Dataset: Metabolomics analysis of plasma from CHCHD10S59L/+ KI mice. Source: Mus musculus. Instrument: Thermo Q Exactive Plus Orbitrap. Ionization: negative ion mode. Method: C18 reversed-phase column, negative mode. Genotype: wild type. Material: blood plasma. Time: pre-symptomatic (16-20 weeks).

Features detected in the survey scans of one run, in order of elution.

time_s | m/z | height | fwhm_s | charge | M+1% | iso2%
105 | 87.007 | 6.6e5 | 61 | - | - | -
105 | 235.073 | 2.5e5 | 4 | 1 | 15 | -
106 | 178.017 | 8.7e5 | 10 | 1 | 6 | -
106 | 307.178 | 2.1e5 | 3 | - | - | -
107 | 201.802 | 3.3e5 | 16 | - | - | -
107 | 193.815 | 1.7e5 | 16 | - | - | -
107 | 255.822 | 6.6e5 | 56 | - | - | -
107 | 122.893 | 4.0e5 | 6 | - | - | -
107 | 157.862 | 3.6e5 | 11 | - | - | -
107 | 162.838 | 3.1e5 | 14 | - | - | -
107 | 144.923 | 6.5e5 | 29 | - | - | -
107 | 188.056 | 6.5e5 | 5 | - | - | -
107 | 460.923 | 6.5e5 | 13 | 1 | 17 | -
107 | 119.034 | 5.0e5 | 7 | - | - | -
107 | 356.112 | 2.9e5 | 5 | - | - | -
107 | 160.841 | 2.8e5 | 15 | - | - | -
107 | 362.051 | 6.9e5 | 9 | - | - | -
107 | 143.034 | 2.7e5 | 39 | - | - | -
107 | 125.872 | 1.6e5 | 11 | - | - | -
108 | 290.089 | 3.7e5 | 9 | - | - | -
108 | 411.983 | 1.6e5 | 10 | - | - | -
109 | 160.892 | 1.7e5 | 246 | - | - | -
110 | 261.851 | 3.0e5 | 13 | - | - | -
110 | 215.868 | 3.0e5 | 9 | - | - | -
110 | 342.120 | 2.8e5 | 7 | - | - | -
111 | 333.095 | 3.4e5 | 5 | - | - | -
111 | 217.865 | 1.9e5 | 10 | - | - | -
111 | 426.023 | 8.9e5 | 23 | - | - | -
111 | 257.819 | 6.5e5 | 62 | - | - | -
111 | 281.036 | 6.0e5 | 4 | - | - | -
111 | 403.904 | 6.0e5 | 4 | 1 | 13 | 86
111 | 393.942 | 2.3e5 | 3 | - | - | -
111 | 259.817 | 2.2e5 | 17 | - | - | -
111 | 407.898 | 2.0e5 | 4 | - | - | -
111 | 387.985 | 6.9e5 | 4 | 1 | 14 | 5
111 | 367.928 | 3.7e5 | 4 | 1 | 12 | 64
111 | 200.056 | 2.6e5 | 5 | - | - | -
111 | 209.834 | 2.5e5 | 11 | - | - | -
111 | 99.925 | 5.7e5 | 9 | - | - | -
111 | 147.029 | 2.9e5 | 5 | - | - | -
111 | 524.940 | 1.7e5 | 14 | - | - | -
111 | 159.893 | 1.6e5 | 236 | - | - | -
112 | 341.030 | 5.3e5 | 5 | 1 | 14 | -
112 | 110.024 | 2.2e5 | 4 | - | - | -
112 | 377.956 | 1.9e5 | 5 | - | - | -
112 | 224.023 | 5.2e5 | 9 | - | - | -
112 | 118.926 | 4.0e5 | 8 | - | - | -
112 | 280.043 | 1.8e5 | 4 | - | - | -
112 | 123.901 | 1.5e5 | 101 | - | - | -
113 | 558.065 | 6.5e5 | 17 | - | - | -
113 | 295.005 | 1.7e5 | 24 | - | - | -
113 | 118.926 | 3.4e5 | 2 | - | - | -
113 | 78.958 | 1.9e5 | 9 | - | - | -
114 | 98.963 | 2.6e5 | 22 | - | - | -
114 | 347.110 | 2.9e5 | 2 | 1 | 15 | -
114 | 245.967 | 2.2e5 | 4 | - | - | -
114 | 297.945 | 1.6e5 | 5 | - | - | -
115 | 119.034 | 5.6e5 | 6 | - | - | -
115 | 202.965 | 2.6e5 | 5 | - | - | -
115 | 245.983 | 2.5e5 | 4 | - | - | -
115 | 114.933 | 6.1e5 | 10 | - | - | -
116 | 259.999 | 9.0e5 | 3 | 1 | 11 | -
116 | 237.934 | 6.9e5 | 5 | 1 | 8 | 39
116 | 59.012 | 2.8e5 | 5 | - | - | -
116 | 273.888 | 2.4e5 | 4 | - | - | -
116 | 364.890 | 1.9e5 | 5 | - | - | -
116 | 222.989 | 1.8e5 | 4 | - | - | -
116 | 253.919 | 9.8e5 | 4 | 1 | 4 | 5
116 | 99.925 | 5.0e5 | 5 | - | - | -
116 | 171.027 | 3.8e5 | 5 | - | - | -
116 | 232.998 | 2.9e5 | 4 | - | - | -
116 | 225.909 | 1.8e5 | 5 | - | - | -
116 | 229.069 | 1.5e5 | 3 | - | - | -
116 | 231.899 | 2.6e5 | 5 | - | - | -
116 | 185.962 | 2.3e5 | 5 | - | - | -
116 | 118.926 | 3.5e5 | 2 | - | - | -
117 | 170.045 | 1.8e5 | 3 | - | - | -
118 | 215.033 | 3.7e5 | 1 | - | - | -
118 | 102.956 | 2.5e5 | 1 | - | - | -
118 | 128.959 | 2.1e5 | 1 | - | - | -
118 | 92.927 | 1.7e5 | 2 | - | - | -
119 | 142.050 | 2.1e5 | 6 | - | - | -
120 | 613.142 | 4.2e5 | 6 | - | - | -
120 | 709.114 | 3.6e5 | 7 | - | - | -
120 | 99.925 | 5.1e5 | 4 | - | - | -
120 | 235.072 | 2.0e5 | 6 | - | - | -
121 | 118.926 | 3.3e5 | 3 | - | - | -
121 | 633.128 | 1.6e5 | 6 | - | - | -
121 | 664.057 | 3.8e5 | 6 | - | - | -
121 | 173.045 | 1.6e5 | 9 | - | - | -
123 | 130.050 | 6.5e5 | 5 | - | - | -
123 | 98.963 | 2.8e5 | 5 | - | - | -
123 | 118.926 | 3.5e5 | 2 | - | - | -
124 | 227.905 | 9.4e5 | 4 | 1 | 4 | 60
124 | 119.034 | 5.0e5 | 7 | - | - | -
124 | 237.934 | 3.1e5 | 4 | - | - | -
124 | 253.919 | 4.8e5 | 4 | - | - | -
124 | 232.998 | 1.6e5 | 3 | - | - | -
124 | 171.027 | 1.5e5 | 4 | - | - | -
124 | 96.949 | 2.2e5 | 3 | - | - | -
